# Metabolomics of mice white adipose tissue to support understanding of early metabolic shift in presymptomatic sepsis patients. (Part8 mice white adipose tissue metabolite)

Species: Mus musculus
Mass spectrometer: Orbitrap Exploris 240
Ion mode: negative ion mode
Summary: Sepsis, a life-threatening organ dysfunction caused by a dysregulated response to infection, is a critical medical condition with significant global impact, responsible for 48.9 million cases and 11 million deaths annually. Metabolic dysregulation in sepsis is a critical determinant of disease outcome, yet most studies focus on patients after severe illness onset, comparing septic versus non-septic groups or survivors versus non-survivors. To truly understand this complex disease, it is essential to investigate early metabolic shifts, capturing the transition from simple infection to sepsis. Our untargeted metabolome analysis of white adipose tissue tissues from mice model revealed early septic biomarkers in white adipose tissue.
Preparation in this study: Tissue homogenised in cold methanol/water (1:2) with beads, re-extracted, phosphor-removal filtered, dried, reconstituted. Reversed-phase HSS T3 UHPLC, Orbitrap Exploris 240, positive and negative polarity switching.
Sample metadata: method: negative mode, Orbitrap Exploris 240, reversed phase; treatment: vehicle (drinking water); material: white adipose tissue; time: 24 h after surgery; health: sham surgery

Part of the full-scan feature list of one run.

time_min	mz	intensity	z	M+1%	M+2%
8.32	604.792	4.3e4	-	-	-
8.32	251.938	3.3e4	-	-	-
8.32	327.906	3.2e4	-	-	-
8.32	318.872	3.1e4	-	-	-
8.32	507.876	3.0e4	-	-	-
8.33	223.901	1.2e5	-	-	-
8.33	185.845	1.2e5	-	-	-
8.33	219.950	8.2e4	-	-	-
8.33	592.837	7.1e4	-	-	-
8.33	353.849	6.2e4	-	-	-
8.33	384.935	5.6e4	-	-	-
8.33	231.871	5.3e4	-	-	-
8.33	212.921	4.8e4	-	-	-
8.33	260.917	4.4e4	-	-	-
8.33	348.839	3.9e4	-	-	-
8.33	305.870	3.2e4	-	-	-
8.33	89.941	2.8e4	-	-	-
8.34	125.899	7.8e4	-	-	-
8.34	622.707	6.2e4	-	-	-
8.34	133.904	4.1e4	-	-	-
8.34	582.881	3.6e4	-	-	-
8.34	221.842	3.3e4	-	-	-
8.34	94.917	3.2e4	-	-	-
8.34	483.792	3.1e4	-	-	-
8.34	126.905	3.0e4	-	-	-
8.34	466.796	2.6e4	-	-	-
8.36	245.887	7.2e4	-	-	-
8.36	188.888	4.8e4	-	-	-
8.36	103.920	4.3e4	-	-	-
8.36	293.178	4.3e4	-	-	-
8.36	598.780	3.3e4	-	-	-
8.36	218.952	2.9e4	-	-	-
8.37	521.774	1.2e5	-	-	-
8.37	473.836	8.1e4	-	-	-
8.37	452.923	3.9e4	-	-	-
8.37	121.923	3.1e4	-	-	-
8.37	171.947	2.8e4	-	-	-
8.37	314.848	2.8e4	-	-	-
8.38	213.873	9.0e4	-	-	-
8.38	238.858	5.0e4	-	-	-
8.38	325.907	3.8e4	-	-	-
8.38	392.894	3.6e4	-	-	-
8.38	256.921	3.4e4	-	-	-
8.38	187.873	3.2e4	-	-	-
8.38	204.974	3.0e4	-	-	-
8.38	673.743	2.9e4	-	-	-
8.38	330.899	2.7e4	-	-	-
8.39	174.908	1.2e5	-	-	-
8.39	362.941	5.0e4	-	-	-
8.39	209.919	4.2e4	-	-	-
8.39	180.919	3.1e4	-	-	-
8.39	302.874	3.1e4	-	-	-
8.40	141.936	3.3e4	-	-	-
8.40	489.825	3.2e4	-	-	-
8.40	75.009	2.7e4	-	-	-
8.40	191.946	2.6e4	-	-	-
8.41	466.816	8.3e4	-	-	-
8.41	471.837	7.4e4	-	-	-
8.41	439.889	5.8e4	-	-	-
8.41	87.925	4.2e4	-	-	-
8.41	417.850	3.4e4	-	-	-
8.41	164.895	3.1e4	-	-	-
8.41	159.008	3.1e4	-	-	-
8.41	357.922	2.7e4	-	-	-
8.41	292.883	2.6e4	-	-	-
8.42	281.902	6.4e4	-	-	-
8.42	548.798	5.0e4	-	-	-
8.42	403.849	3.7e4	-	-	-
8.42	192.890	3.6e4	-	-	-
8.42	306.908	3.5e4	-	-	-
8.42	398.887	2.9e4	-	-	-
8.42	131.944	2.7e4	-	-	-
8.43	230.843	1.1e5	-	-	-
8.43	88.933	4.8e4	-	-	-
8.43	106.944	4.8e4	-	-	-
8.43	538.826	3.3e4	-	-	-
8.43	802.560	2.9e4	-	-	-
8.43	132.923	2.8e4	-	-	-
8.44	476.830	6.5e4	-	-	-
8.44	147.939	3.1e4	-	-	-
8.44	744.784	3.1e4	-	-	-
8.44	748.724	2.9e4	-	-	-
8.44	608.735	2.7e4	-	-	-
8.44	408.842	2.6e4	-	-	-
8.45	456.862	1.4e5	-	-	-
8.45	602.793	1.1e5	-	-	-
8.45	686.752	1.0e5	-	-	-
8.45	195.874	9.3e4	-	-	-
8.45	170.910	9.1e4	-	-	-
8.45	275.906	7.9e4	-	-	-
8.45	598.854	4.5e4	-	-	-
8.45	390.873	3.6e4	-	-	-
8.45	236.879	3.1e4	-	-	-
8.45	468.815	3.0e4	-	-	-
8.45	386.859	2.7e4	-	-	-
8.46	620.763	1.1e5	-	-	-
8.46	173.909	1.0e5	-	-	-
8.46	310.857	5.9e4	-	-	-
8.46	660.824	4.8e4	-	-	-
8.46	312.172	3.7e4	-	-	-
8.46	515.824	3.6e4	-	-	-
8.46	214.880	3.2e4	-	-	-
8.46	149.004	2.9e4	-	-	-
8.46	174.865	2.8e4	-	-	-
8.46	146.943	2.7e4	-	-	-
8.46	218.952	2.7e4	-	-	-
8.48	303.913	1.4e5	-	-	-
8.48	299.234	9.5e4	-	-	-
8.48	508.874	5.1e4	-	-	-
8.48	260.902	3.5e4	-	-	-
8.48	141.936	3.3e4	-	-	-
8.48	397.138	2.6e4	-	-	-
8.49	378.918	1.0e5	-	-	-
8.49	162.893	7.3e4	-	-	-
8.49	198.932	4.9e4	-	-	-
8.49	214.926	3.0e4	-	-	-
8.49	306.859	2.7e4	-	-	-
8.50	387.286	1.3e5	-	-	-
8.50	180.906	8.4e4	-	-	-
8.50	529.802	8.0e4	-	-	-
8.50	102.934	7.6e4	-	-	-
8.50	190.888	7.2e4	-	-	-
8.50	294.880	5.2e4	-	-	-
8.50	163.978	4.8e4	-	-	-
8.50	165.933	4.7e4	-	-	-
8.50	766.695	3.7e4	-	-	-
8.50	102.957	3.3e4	-	-	-
8.50	507.876	3.2e4	-	-	-
8.51	443.831	1.2e5	-	-	-
8.51	216.864	8.4e4	-	-	-
8.51	226.900	7.5e4	-	-	-
8.51	589.762	6.5e4	-	-	-
8.51	190.933	6.2e4	-	-	-
8.51	158.893	3.9e4	-	-	-
8.51	189.889	3.4e4	-	-	-
8.51	475.780	2.8e4	-	-	-
8.51	314.848	2.8e4	-	-	-
8.51	488.807	2.7e4	-	-	-
8.52	219.950	8.9e4	-	-	-
8.52	411.078	8.7e4	-	-	-
8.52	226.966	7.7e4	-	-	-
8.52	479.066	6.2e4	-	-	-
8.52	104.929	4.2e4	-	-	-
8.52	547.054	4.0e4	-	-	-
8.52	119.033	3.7e4	-	-	-
8.52	251.938	3.6e4	-	-	-
8.52	573.789	3.4e4	-	-	-
8.52	271.874	2.9e4	-	-	-
8.53	214.867	1.2e5	-	-	-
8.53	401.123	1.1e5	-	-	-
8.53	312.851	8.5e4	-	-	-
8.53	339.807	6.4e4	-	-	-
8.53	615.041	6.3e4	-	-	-
8.53	375.843	6.0e4	-	-	-
8.53	256.867	3.8e4	-	-	-
8.53	126.874	3.5e4	-	-	-
8.53	333.864	3.4e4	-	-	-
8.53	517.780	3.0e4	-	-	-
8.54	102.933	8.8e4	-	-	-
8.54	122.894	8.7e4	-	-	-
8.54	210.867	6.1e4	-	-	-
8.54	523.774	5.2e4	-	-	-
8.54	204.897	4.5e4	-	-	-
8.54	426.829	3.7e4	-	-	-
8.54	203.074	3.2e4	-	-	-
8.54	320.834	2.9e4	-	-	-
8.55	474.781	4.3e4	-	-	-
8.55	263.866	3.6e4	-	-	-
8.55	285.853	3.2e4	-	-	-
8.55	402.851	2.9e4	-	-	-
8.56	240.872	1.3e5	-	-	-
8.56	160.893	6.2e4	-	-	-
8.56	586.818	5.3e4	-	-	-
8.56	534.781	5.2e4	-	-	-
8.56	393.894	5.2e4	-	-	-
8.56	458.862	4.2e4	-	-	-
8.56	488.779	3.0e4	-	-	-
8.56	394.818	2.9e4	-	-	-
8.57	210.884	7.8e4	-	-	-
8.57	511.071	5.7e4	-	-	-
8.57	489.825	3.6e4	-	-	-
8.57	141.868	3.2e4	-	-	-
8.57	608.736	3.0e4	-	-	-
8.57	355.849	3.0e4	-	-	-
8.57	392.894	2.7e4	-	-	-
8.57	495.791	2.7e4	-	-	-
8.58	176.910	1.3e5	-	-	-
8.58	161.850	1.2e5	-	-	-
8.58	219.951	8.1e4	-	-	-
8.58	433.128	6.4e4	-	-	-
8.58	443.083	6.1e4	-	-	-
8.58	382.130	6.0e4	-	-	-
8.58	497.850	4.9e4	-	-	-
8.58	178.904	3.9e4	-	-	-
8.58	338.873	3.1e4	-	-	-
8.58	451.808	2.8e4	-	-	-
8.60	159.897	1.4e5	-	-	-
8.60	293.885	1.2e5	-	-	-
8.60	236.929	1.2e5	-	-	-
8.60	102.934	7.6e4	-	-	-
8.60	184.856	7.6e4	-	-	-
8.60	228.908	6.4e4	-	-	-
8.60	161.894	5.3e4	-	-	-
8.60	241.914	5.1e4	-	-	-
8.60	283.856	5.1e4	-	-	-
8.60	237.873	4.8e4	-	-	-
8.60	174.926	4.8e4	-	-	-
8.60	227.902	4.1e4	-	-	-
8.60	579.059	3.9e4	-	-	-
8.60	319.890	3.2e4	-	-	-
8.60	344.864	3.0e4	-	-	-
8.61	178.911	6.9e4	-	-	-
8.61	197.902	5.3e4	-	-	-
8.61	270.971	4.9e4	-	-	-
8.61	172.894	4.6e4	-	-	-
8.61	265.877	3.1e4	-	-	-
8.61	288.936	3.1e4	-	-	-
8.61	386.859	3.1e4	-	-	-
8.61	174.865	2.7e4	-	-	-
8.62	151.884	6.5e4	-	-	-
8.62	233.155	6.2e4	-	-	-
8.62	309.857	5.0e4	-	-	-
8.62	446.906	5.0e4	-	-	-
8.62	206.855	4.6e4	-	-	-
8.62	305.860	3.9e4	-	-	-
8.62	309.153	3.8e4	-	-	-
8.62	257.920	3.7e4	-	-	-
8.62	327.906	2.9e4	-	-	-
8.62	305.910	2.7e4	-	-	-
8.63	271.893	8.2e4	-	-	-
8.63	670.780	7.6e4	-	-	-
8.63	193.857	6.5e4	-	-	-
8.63	121.913	4.4e4	-	-	-
8.63	136.984	4.0e4	-	-	-
8.63	654.806	3.7e4	-	-	-
8.63	214.926	2.8e4	-	-	-
8.64	150.877	1.4e5	-	-	-
8.64	792.690	1.1e5	-	-	-
8.64	289.895	4.2e4	-	-	-
8.64	496.790	3.8e4	-	-	-
8.64	518.831	3.3e4	-	-	-
8.64	133.904	3.3e4	-	-	-
8.64	164.895	3.2e4	-	-	-
8.64	299.825	2.9e4	-	-	-
8.64	185.875	2.8e4	-	-	-
8.65	271.929	7.8e4	-	-	-
8.65	308.864	4.1e4	-	-	-
8.65	647.046	3.9e4	-	-	-
8.65	539.825	3.8e4	-	-	-
8.65	611.717	3.1e4	-	-	-
8.65	407.278	3.0e4	-	-	-
8.65	209.929	2.6e4	-	-	-
8.66	102.933	7.3e4	-	-	-
8.66	673.742	3.6e4	-	-	-
8.66	166.994	3.0e4	-	-	-
8.66	357.922	3.0e4	-	-	-
8.67	525.808	6.8e4	-	-	-
8.67	184.890	4.6e4	-	-	-
8.67	126.874	3.5e4	-	-	-
8.67	474.193	3.2e4	-	-	-
8.67	602.765	3.2e4	-	-	-
8.67	215.862	3.2e4	-	-	-
8.67	495.793	2.9e4	-	-	-
8.67	204.974	2.9e4	-	-	-
8.67	340.203	2.8e4	-	-	-
8.68	163.847	1.3e5	-	-	-
8.68	209.834	1.1e5	-	-	-
8.68	123.878	9.7e4	-	-	-
8.68	233.861	9.7e4	-	-	-
8.68	163.897	9.1e4	-	-	-
8.68	130.937	9.0e4	-	-	-
8.68	396.891	8.7e4	-	-	-
8.68	212.911	7.9e4	-	-	-
8.68	219.951	7.9e4	-	-	-
8.68	209.923	7.0e4	-	-	-
8.68	367.906	6.8e4	-	-	-
8.68	121.905	6.8e4	-	-	-
8.68	514.893	5.1e4	-	-	-
8.68	171.879	4.5e4	-	-	-
8.68	271.874	3.8e4	-	-	-
8.68	259.872	3.7e4	-	-	-
8.68	290.890	3.0e4	-	-	-
8.68	468.817	3.0e4	-	-	-
8.68	147.935	2.6e4	-	-	-
8.70	186.904	1.3e5	-	-	-
8.70	458.161	9.7e4	-	-	-
8.70	448.132	9.7e4	-	-	-
8.70	371.901	9.6e4	-	-	-
8.70	247.902	8.3e4	-	-	-
8.70	488.829	7.0e4	-	-	-
8.70	183.856	5.9e4	-	-	-
8.70	171.886	4.4e4	-	-	-
8.70	397.139	3.9e4	-	-	-
8.70	131.944	3.7e4	-	-	-
8.70	256.921	2.6e4	-	-	-
8.71	269.877	5.4e4	-	-	-
8.71	187.889	5.3e4	-	-	-
8.71	342.854	4.6e4	-	-	-
8.71	790.695	3.4e4	-	-	-
8.71	189.940	2.8e4	-	-	-
8.71	218.952	2.7e4	-	-	-
8.71	148.939	2.7e4	-	-	-
8.72	222.901	4.9e4	-	-	-
8.72	100.953	4.5e4	-	-	-
8.72	199.900	4.4e4	-	-	-
8.72	358.841	4.4e4	-	-	-
8.72	505.801	4.3e4	-	-	-
8.72	209.919	3.9e4	-	-	-
8.72	347.841	3.3e4	-	-	-
8.72	285.853	3.2e4	-	-	-
8.72	218.868	2.8e4	-	-	-
8.72	679.704	2.7e4	-	-	-
8.72	678.797	2.6e4	-	-	-
8.73	207.976	6.8e4	-	-	-
8.73	325.833	6.3e4	-	-	-
8.73	556.764	5.1e4	-	-	-
8.73	526.851	5.1e4	-	-	-
8.73	302.874	4.3e4	-	-	-
8.73	573.788	3.5e4	-	-	-
8.73	756.741	3.4e4	-	-	-
8.73	576.862	3.3e4	-	-	-
8.73	159.009	3.1e4	-	-	-
8.73	802.560	2.8e4	-	-	-
8.73	105.017	2.6e4	-	-	-
8.74	328.827	1.3e5	-	-	-
8.74	223.901	1.1e5	-	-	-
8.74	131.951	1.0e5	-	-	-
8.74	440.886	6.3e4	-	-	-
8.74	294.869	4.6e4	-	-	-
8.74	158.893	3.8e4	-	-	-
8.74	744.784	3.1e4	-	-	-
8.75	114.918	1.1e5	-	-	-
8.75	295.882	5.5e4	-	-	-
8.75	346.863	4.5e4	-	-	-
8.75	672.780	4.3e4	-	-	-
8.75	617.768	3.4e4	-	-	-
8.75	657.749	3.4e4	-	-	-
8.75	669.750	3.3e4	-	-	-
8.76	219.951	9.9e4	-	-	-
8.76	171.947	4.0e4	-	-	-
8.76	174.951	3.9e4	-	-	-
8.76	515.823	3.3e4	-	-	-
8.76	114.949	3.1e4	-	-	-
8.77	160.976	4.5e4	-	-	-
8.77	155.897	4.0e4	-	-	-
8.77	147.939	3.5e4	-	-	-
8.77	330.899	2.8e4	-	-	-
8.78	412.192	6.2e4	-	-	-
8.79	793.136	1.2e5	-	-	-
8.79	761.198	1.1e5	-	-	-
8.79	102.933	8.1e4	-	-	-
8.79	726.151	7.2e4	-	-	-
8.81	751.513	1.3e5	-	-	-
8.81	936.518	1.1e5	-	-	-
8.81	279.163	9.4e4	-	-	-
8.81	495.267	9.3e4	-	-	-
8.81	948.485	9.1e4	-	-	-
8.81	574.145	9.0e4	-	-	-
8.81	569.306	8.4e4	-	-	-
8.81	907.574	8.2e4	-	-	-
8.81	91.004	7.2e4	-	-	-
8.81	677.238	7.0e4	-	-	-
8.81	559.201	6.8e4	-	-	-
8.81	647.132	6.3e4	-	-	-
8.81	293.179	6.3e4	-	-	-
8.81	187.098	5.8e4	-	-	-
8.81	795.136	5.4e4	-	-	-
8.81	549.287	5.2e4	-	-	-
8.81	186.114	4.6e4	-	-	-
8.82	494.229	1.3e5	-	-	-
8.82	945.523	1.3e5	-	-	-
8.82	677.462	1.3e5	-	-	-
8.82	157.931	1.2e5	-	-	-
8.82	530.205	1.0e5	-	-	-
8.82	93.957	1.0e5	-	-	-
8.82	509.205	9.9e4	-	-	-
8.82	615.194	9.4e4	-	-	-
8.82	687.193	9.1e4	-	-	-
8.82	944.518	7.8e4	-	-	-
8.82	217.953	7.5e4	-	-	-
8.82	141.936	7.4e4	-	-	-
8.82	248.922	6.7e4	-	-	-
8.82	203.074	6.3e4	-	-	-
8.82	175.942	5.8e4	-	-	-
8.83	715.201	1.4e5	-	-	-
8.83	353.200	1.2e5	-	-	-
8.83	143.952	1.2e5	-	-	-
8.83	833.539	1.1e5	-	-	-
8.83	555.240	1.1e5	-	-	-
8.83	185.947	9.9e4	-	-	-
8.83	755.181	9.2e4	-	-	-
8.83	666.226	9.1e4	-	-	-
8.83	509.236	9.1e4	-	-	-
8.83	455.313	8.3e4	-	-	-
8.83	669.161	7.7e4	-	-	-
8.83	611.155	7.6e4	-	-	-
8.83	705.169	6.7e4	-	-	-
8.83	574.225	5.5e4	-	-	-
8.83	633.226	5.3e4	-	-	-
8.84	561.232	1.2e5	-	-	-
